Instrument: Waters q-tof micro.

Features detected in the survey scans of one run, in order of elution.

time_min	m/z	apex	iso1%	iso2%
4.86	824.555	8.2e3	-	-
4.86	631.566	5.9e3	-	-
4.86	780.553	3.4e3	55	-
4.86	1188.374	2.7e3	155	-
4.86	833.582	1.4e3	-	-
4.86	787.147	1.4e3	-	-
4.87	816.593	8.6e3	-	-
4.87	760.647	5.7e3	-	-
4.87	817.585	3.4e3	-	-
4.87	876.566	3.2e3	39	-
4.87	1175.867	3.0e3	39	-
4.87	826.559	2.6e3	-	-
4.87	586.533	1.5e3	-	-
4.87	840.577	7.9e3	48	-
4.87	564.537	3.2e3	42	-
4.87	818.635	3.1e3	-	-
4.87	785.590	2.6e3	-	-
4.87	849.615	2.2e3	-	-
4.87	701.529	2.1e3	-	-
4.87	669.615	1.6e3	-	-
4.87	839.639	1.6e3	-	-
4.87	864.636	1.5e3	-	-
4.87	890.656	1.5e3	-	-
4.88	754.571	4.8e3	36	-
4.88	850.558	4.4e3	62	-
4.88	564.530	4.0e3	34	-
4.88	876.577	3.0e3	-	-
4.88	778.567	2.9e3	-	-
4.88	790.550	1.1e4	-	-
4.88	798.543	8.6e3	48	28
4.88	668.619	4.4e3	45	-
4.88	785.579	3.0e3	-	-
4.88	786.516	2.6e3	-	-
4.88	832.581	2.6e3	-	-
4.88	814.545	1.6e3	-	-
4.88	708.511	1.4e3	-	-
4.88	888.649	6.0e3	64	-
4.88	848.619	4.2e3	-	-
4.88	836.539	2.2e3	-	-
4.88	1189.870	1.4e3	-	-
4.89	838.558	4.3e3	-	-
4.89	760.502	2.4e3	-	-
4.89	788.528	2.1e3	-	-
4.89	626.516	1.9e3	-	-
4.89	850.631	9.4e3	46	15
4.89	847.636	1.8e3	-	-
4.90	825.622	9.5e3	-	-
4.90	842.578	2.2e3	-	-
4.90	839.565	2.1e3	-	-
4.90	787.518	1.5e3	-	-
4.90	786.666	5.7e3	-	-
4.90	846.632	3.1e3	-	-
4.91	773.588	7.0e3	-	-
4.91	730.558	2.1e3	-	-
4.91	807.548	2.4e3	-	-
4.91	742.541	1.5e3	-	-
4.92	812.529	2.0e3	-	-
4.92	832.525	1.9e3	41	-
4.92	797.576	1.0e4	-	-
4.92	817.558	6.0e3	-	-
4.92	630.540	1.6e3	-	-
4.93	806.511	4.9e3	49	-
4.93	786.739	1.4e3	-	-
4.93	769.000	7.6e3	-	-
4.93	551.504	3.7e3	39	-
4.93	115.242	1.4e3	-	-
4.93	115.460	1.6e3	-	-
4.94	784.593	2.5e3	-	-
4.94	630.552	1.9e3	-	-
4.94	114.982	1.4e3	-	-
4.94	788.025	1.3e3	-	-
4.95	812.528	2.6e3	-	-
4.95	762.516	2.0e3	-	-
4.96	688.527	5.8e3	-	-
4.96	851.648	2.8e3	-	-
4.96	793.553	2.1e3	-	-
4.96	764.621	1.5e3	-	-
4.96	777.619	4.6e3	-	-
4.96	756.490	2.3e3	53	-
4.96	764.587	1.6e3	-	-
4.96	807.503	1.4e3	-	-
4.96	783.512	1.5e3	-	-
4.97	689.529	2.4e3	-	-
4.97	844.631	2.3e3	-	-
4.97	814.546	1.6e3	-	-
4.97	802.574	3.9e3	-	-
4.97	808.613	3.4e3	-	-
4.97	742.523	2.2e3	29	-
4.97	818.605	1.0e4	50	-
4.97	729.602	2.9e3	-	-
4.98	710.592	5.0e3	43	15
4.98	714.543	2.5e3	48	-
4.98	860.598	2.2e3	-	-
4.98	825.638	3.4e3	-	-
4.98	782.505	2.6e3	41	17
4.98	841.574	2.5e3	-	-
4.98	657.584	5.9e3	55	-
4.98	684.557	5.0e3	-	-
4.98	313.275	3.4e3	-	-
4.98	917.613	2.4e3	65	39
